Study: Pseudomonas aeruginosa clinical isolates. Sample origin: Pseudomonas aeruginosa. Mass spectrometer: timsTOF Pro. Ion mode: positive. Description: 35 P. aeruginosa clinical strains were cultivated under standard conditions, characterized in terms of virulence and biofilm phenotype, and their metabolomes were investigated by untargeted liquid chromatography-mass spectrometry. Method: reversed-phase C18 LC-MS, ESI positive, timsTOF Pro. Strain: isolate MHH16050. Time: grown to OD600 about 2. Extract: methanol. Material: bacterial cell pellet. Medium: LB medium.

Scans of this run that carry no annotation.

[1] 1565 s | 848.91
<mz_values>57.81 91.46 148.16 156.95 158.09 158.95 163.10 174.04 226.71 227.80 228.19 265.72 266.97 292.74 292.98 294.75 297.86 315.07 334.91 348.28 363.09 403.69 431.72 489.75 501.64 569.77 619.46 705.07 790.99 791.83 846.58 846.66 847.10 847.26 848.79 848.98</mz_values>
<intensity_values>4 87 5 6 6 22 5 13 100 4 4 4 5 9 6 17 5 13 4 6 52 4 39 5 5 4 4 7 7 4 5 6 8 6 6 7</intensity_values>

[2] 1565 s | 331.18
<mz_values>99.40 101.45 108.38 119.33 129.13 155.11 158.09 171.02 181.97 193.95 195.92 208.91 213.86 259.88 264.86 264.89 269.91 285.95 298.98 299.99 315.08 331.10 331.13 331.18</mz_values>
<intensity_values>4 4 4 6 4 5 5 15 6 5 8 4 5 5 6 5 4 2 5 4 5 4 9 100</intensity_values>

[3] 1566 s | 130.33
<mz_values>46.92 46.93 59.82 60.81 86.62 88.62 89.61 90.50 130.30 130.33 130.39</mz_values>
<intensity_values>17 8 12 5 8 100 7 8 2 42 3</intensity_values>

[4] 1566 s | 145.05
<mz_values>63.65 104.33 122.19 132.12</mz_values>
<intensity_values>100 11 25 96</intensity_values>

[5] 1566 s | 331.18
<mz_values>57.81 60.83 99.40 102.51 117.33 139.18 157.08 158.09 169.02 183.98 197.94 232.79 240.88 262.87 272.90 283.93 284.92 298.99 299.99 301.00 315.07 316.11 317.11 331.12 331.18</mz_values>
<intensity_values>12 9 9 6 5 8 8 9 3 7 9 5 8 8 8 5 6 7 5 9 9 5 9 7 100</intensity_values>

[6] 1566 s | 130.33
<mz_values>46.89 46.92 46.98 59.82 60.79 73.72 75.72 86.62 87.61 88.62 89.61 90.50 130.23 130.33</mz_values>
<intensity_values>6 36 4 41 27 4 2 10 4 100 5 4 3 50</intensity_values>

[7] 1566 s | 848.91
<mz_values>91.46 130.15 135.14 147.12 156.95 158.95 159.95 174.02 174.04 188.95 203.88 226.71 227.71 230.81 268.88 269.75 289.97 294.76 363.09 387.55 410.96 431.72 433.74 497.98 500.61 502.70 509.26 640.22 699.19 704.35 716.57 815.67 846.58 847.08 848.87 848.99</mz_values>
<intensity_values>100 5 5 5 11 23 7 4 6 4 6 75 4 5 5 5 5 16 21 6 5 17 5 4 4 3 5 5 5 5 3 4 4 4 11 4</intensity_values>

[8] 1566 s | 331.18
<mz_values>109.43 144.15 157.08 164.00 170.02 171.03 183.98 190.81 193.95 206.90 237.91 260.86 273.91 284.93 288.95 302.01 315.05 315.07 316.09 331.11 331.14 331.18</mz_values>
<intensity_values>8 5 13 7 5 10 8 7 22 5 7 5 7 12 5 9 4 6 10 4 20 100</intensity_values>

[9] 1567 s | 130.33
<mz_values>46.90 46.92 58.83 59.82 60.79 60.81 61.79 63.65 83.61 88.62 89.62 130.33</mz_values>
<intensity_values>3 6 15 22 8 8 8 3 6 100 7 67</intensity_values>

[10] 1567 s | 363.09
<mz_values>91.46 158.95 226.71 305.01</mz_values>
<intensity_values>100 35 14 2</intensity_values>

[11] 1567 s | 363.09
<mz_values>91.46 158.95 226.71</mz_values>
<intensity_values>100 47 13</intensity_values>

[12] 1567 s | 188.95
<mz_values>54.83 77.64 81.51 89.53 90.53 91.53 95.49 106.42 115.33 116.32 117.32 118.32 127.25 128.23 130.23 142.15 142.21 143.15 144.15 145.14 145.15 155.07 156.07 159.04 168.01 169.01 170.01 171.02 172.01 175.89 188.91 188.95</mz_values>
<intensity_values>6 5 8 10 6 20 4 8 9 3 16 24 7 4 4 4 5 11 3 2 6 4 8 4 7 15 4 62 6 4 2 100</intensity_values>

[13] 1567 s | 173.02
<mz_values>65.74 67.74 68.73 77.64 79.64 97.50 105.41 107.41 109.43 115.33 116.32 117.32 118.32 130.23 131.22 132.24 143.14 143.15 144.14 146.16 155.07 173.02</mz_values>
<intensity_values>2 3 3 4 1 2 3 5 1 2 5 5 3 2 3 3 2 3 12 2 2 100</intensity_values>

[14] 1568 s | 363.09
<mz_values>91.46 158.95 226.71</mz_values>
<intensity_values>100 48 12</intensity_values>

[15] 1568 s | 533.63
<mz_values>59.82 91.45 123.14 133.13 158.95 162.02 174.04 175.04 184.93 202.83 221.89 230.74 243.94 257.68 258.70 260.82 262.92 263.93 275.94 292.01 315.01 326.04 346.35 350.36 374.54 401.80 433.18 435.22 447.35 472.60 489.10 506.25 531.67 533.59 533.63 533.71</mz_values>
<intensity_values>5 28 3 5 13 4 7 4 4 5 5 3 4 4 4 3 4 4 4 3 3 3 3 4 4 4 4 3 4 3 3 4 6 7 100 6</intensity_values>

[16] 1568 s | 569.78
<mz_values>91.46 148.16 158.95 173.03 174.03 186.98 199.96 205.95 226.71 227.71 255.95 268.97 280.83 296.77 351.30 382.66 383.58 527.54 569.44</mz_values>
<intensity_values>46 2 22 3 2 2 2 2 100 8 2 2 2 2 2 2 3 2 9</intensity_values>

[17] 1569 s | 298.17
<mz_values>58.83 58.84 59.82 72.72 74.72 91.46 93.44 158.95 161.94 162.02 162.97 184.76 238.86 244.97 256.01 298.12 298.17</mz_values>
<intensity_values>4 4 6 12 20 6 3 4 3 2 3 2 4 3 5 2 100</intensity_values>

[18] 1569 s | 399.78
<mz_values>81.58 82.57 93.53 94.48 136.20 137.20 145.16 150.12 163.02 167.06 172.03 183.99 189.45 194.95 196.83 196.94 218.83 237.86 252.85 262.84 270.85 270.90 286.96 291.04 333.26 355.33 355.34 378.49 386.55 399.70 399.75 399.78 399.86</mz_values>
<intensity_values>29 4 5 5 5 3 4 4 5 5 2 4 4 4 6 4 5 2 4 4 4 2 2 4 3 2 3 2 2 3 3 100 3</intensity_values>

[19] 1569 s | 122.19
<mz_values>53.85 63.65 65.63 65.75 77.64 79.64 80.62 83.61 92.52 93.52 105.41 106.42 107.42 120.32 122.32</mz_values>
<intensity_values>18 100 44 6 16 23 12 6 4 6 23 36 13 15 9</intensity_values>

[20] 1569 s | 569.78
<mz_values>59.82 91.46 106.42 158.95 185.99 199.96 224.70 226.71 227.71 228.89 251.83 528.58 568.26 569.41 569.44</mz_values>
<intensity_values>2 29 2 27 3 2 2 100 3 2 2 2 3 2 7</intensity_values>

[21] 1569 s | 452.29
<mz_values>89.55 91.46 99.39 111.37 121.34 133.23 141.01 143.84 160.09 172.03 174.03 185.98 195.94 197.94 222.85 226.71 232.96 241.93 245.78 249.91 251.88 253.85 262.88 266.95 309.10 316.02 358.25 383.51 411.87 449.50 450.43 452.29 452.45</mz_values>
<intensity_values>8 15 16 9 12 21 10 5 9 17 13 6 11 11 12 15 7 10 7 9 12 7 9 9 5 19 10 13 9 8 7 100 7</intensity_values>

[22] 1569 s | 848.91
<mz_values>59.80 91.46 105.35 157.09 158.95 160.02 169.03 174.04 176.96 212.94 226.71 227.71 265.72 274.92 294.76 297.86 363.09 363.14 364.10 371.39 387.55 406.89 429.10 431.72 478.82 500.62 501.62 732.13 831.14 846.53 846.60 846.70 846.81 847.10 848.77 848.88</mz_values>
<intensity_values>7 98 7 11 53 7 7 11 8 8 100 25 7 7 11 11 88 8 10 8 11 10 8 37 7 9 9 7 7 8 8 8 7 7 8 9</intensity_values>

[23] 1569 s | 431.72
<mz_values>59.82 91.46 101.46 158.95 159.95 226.71 430.10 432.07</mz_values>
<intensity_values>3 100 8 96 2 60 9 3</intensity_values>

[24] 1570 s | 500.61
<mz_values>69.72 91.46 92.45 102.51 147.15 158.95 160.09 160.94 160.99 174.04 189.92 189.96 204.89 218.86 224.70 226.71 227.71 228.71 244.95 252.92 298.14 313.05 370.56 398.75 411.78 431.13 498.97</mz_values>
<intensity_values>3 100 3 3 3 79 3 2 2 2 3 2 3 2 6 92 6 2 2 2 2 2 2 3 2 4 4</intensity_values>

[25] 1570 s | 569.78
<mz_values>59.82 70.73 91.46 149.16 153.15 158.95 160.01 174.04 181.97 183.98 226.71 226.78 227.71 227.92 294.76 325.20 409.74 455.28 569.44</mz_values>
<intensity_values>3 2 58 2 3 30 3 3 3 3 100 5 3 3 6 2 2 2 6</intensity_values>

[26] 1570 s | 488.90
<mz_values>81.52 81.58 101.46 106.42 122.29 136.20 150.12 158.09 165.07 173.02 175.03 175.95 184.98 188.90 193.94 194.95 204.75 209.89 216.69 220.88 226.71 247.89 267.84 291.91 316.10 334.24 340.21 344.27 347.22 369.45 421.82 472.68 486.87 488.86 488.90 488.94</mz_values>
<intensity_values>5 14 8 5 3 4 4 5 19 6 5 4 4 4 19 4 3 3 9 3 3 4 3 5 4 4 3 4 5 5 4 4 4 6 100 7</intensity_values>

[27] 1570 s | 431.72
<mz_values>59.82 91.46 101.46 158.95 226.71 430.10 432.07</mz_values>
<intensity_values>3 100 21 93 71 13 3</intensity_values>

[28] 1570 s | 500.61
<mz_values>59.82 91.46 92.45 146.17 158.95 201.97 213.93 224.70 226.71 227.71 286.04 304.05 314.08 383.51 427.04</mz_values>
<intensity_values>3 90 5 3 53 2 2 2 100 6 3 3 2 3 2</intensity_values>

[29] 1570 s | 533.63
<mz_values>59.82 91.46 118.32 119.26 123.14 131.23 134.23 183.98 193.94 194.93 195.94 198.96 207.90 209.91 226.71 233.87 235.89 237.90 258.71 275.94 313.05 320.15 326.08 332.21 346.30 358.39 402.82 489.87 502.09 531.65 531.76 533.47 533.52 533.63 533.70 533.72</mz_values>
<intensity_values>6 19 5 4 5 5 8 9 4 4 4 4 5 6 6 5 7 4 4 6 4 7 4 4 4 4 4 4 5 6 6 4 5 100 4 10</intensity_values>

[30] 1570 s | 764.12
<mz_values>55.85 56.83 72.72 84.62 93.53 98.51 105.43 110.41 112.42 123.30 124.32 135.21 138.24 164.07 174.03 177.02 185.99 198.89 205.91 210.80 226.71 231.92 280.83 307.08 327.92 347.21 451.44 553.05 554.06 576.61 730.17 762.17 763.92 764.13 764.24 764.51</mz_values>
<intensity_values>5 5 5 4 6 42 5 8 7 5 5 24 7 4 4 5 6 6 4 5 8 6 4 5 5 6 5 4 4 6 5 12 4 100 6 4</intensity_values>

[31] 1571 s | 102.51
<mz_values>58.83 59.82 60.79 60.81 72.73 73.73 74.72 75.72 102.51</mz_values>
<intensity_values>21 16 2 2 6 2 29 1 100</intensity_values>

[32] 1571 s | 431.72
<mz_values>59.82 91.46 92.45 93.44 101.46 117.33 134.24 156.08 157.08 158.95 159.95 174.04 176.88 181.97 213.93 214.93 226.66 226.71 227.71 255.35 266.91 355.34 430.04 430.11 432.07 432.09</mz_values>
<intensity_values>3 100 5 2 7 3 3 3 2 100 4 2 2 2 3 2 2 41 5 3 2 2 4 19 3 3</intensity_values>

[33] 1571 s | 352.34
<mz_values>81.51 81.58 83.60 94.48 95.48 101.46 108.38 123.26 123.28 135.13 137.20 138.20 144.16 147.06 150.08 150.13 154.55 164.04 164.06 165.07 166.07 191.93 192.94 193.95 194.95 196.79 196.90 197.91 209.89 209.91 210.92 216.82 217.81 221.90 263.38 282.90</mz_values>
<intensity_values>3 100 4 25 4 4 12 5 8 3 10 4 4 4 3 12 6 3 6 16 7 3 4 59 4 5 4 3 6 3 4 7 4 4 3 4</intensity_values>

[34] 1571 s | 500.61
<mz_values>91.46 101.46 106.42 120.32 121.22 143.02 145.17 146.16 156.95 158.95 159.95 170.03 174.04 190.87 191.92 193.95 197.91 204.97 208.87 209.91 226.71 226.79 228.85 231.95 233.80 237.90 262.87 286.04 296.92 337.27 347.32 354.42 400.78 429.20 460.42 499.09</mz_values>
<intensity_values>84 3 4 4 2 3 4 4 3 100 3 3 3 4 4 3 3 2 4 2 84 3 2 2 4 3 4 3 4 3 3 3 2 3 2 4</intensity_values>

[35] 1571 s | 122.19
<mz_values>52.84 53.84 63.65 63.74 65.63 77.64 78.64 79.64 80.62 80.63 83.61 95.50 105.41 106.42 107.42 120.32</mz_values>
<intensity_values>11 9 100 15 54 23 14 51 11 13 13 8 38 23 15 50</intensity_values>

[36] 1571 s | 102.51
<mz_values>46.93 58.83 59.82 60.81 72.73 74.72 84.61 102.31 102.51</mz_values>
<intensity_values>1 21 26 1 5 31 1 1 100</intensity_values>

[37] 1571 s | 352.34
<mz_values>71.74 78.64 81.51 81.58 91.46 94.48 95.48 108.38 122.29 123.26 131.15 136.20 137.20 148.97 150.11 150.13 163.55 164.06 165.07 174.94 178.99 179.98 191.93 192.92 193.95 210.90 216.81 226.72 234.91 250.91 269.82 274.75 282.88 292.92 292.95 352.33</mz_values>
<intensity_values>6 4 11 100 3 20 8 6 4 8 3 7 4 2 3 8 6 3 11 3 3 3 5 2 63 5 6 5 3 3 3 3 3 4 4 4</intensity_values>

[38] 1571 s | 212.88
<mz_values>57.84 58.83 89.53 91.53 93.52 95.53 115.34 128.23 130.23 140.15 142.14 142.15 143.14 144.14 144.16 153.06 154.08 155.07 167.00 167.02 169.01 170.01 170.59 171.01 180.97 197.90 198.90 212.88</mz_values>
<intensity_values>3 4 3 4 3 2 2 2 2 2 4 5 2 2 2 3 2 13 2 1 53 34 1 6 3 21 5 100</intensity_values>

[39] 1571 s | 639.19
<mz_values>91.46 112.41 119.33 146.16 156.95 158.09 158.95 159.95 184.99 190.01 226.71 227.19 227.71 239.92 292.74 294.75 297.99 351.27 354.43 363.10 393.51 571.20 636.88 638.81 638.84 638.94</mz_values>
<intensity_values>45 2 3 4 3 3 18 2 2 2 100 2 6 2 3 2 3 2 3 3 3 2 4 2 5 9</intensity_values>

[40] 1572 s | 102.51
<mz_values>46.92 58.83 59.82 60.81 72.73 74.72 102.51 102.56</mz_values>
<intensity_values>3 15 19 1 8 40 100 1</intensity_values>
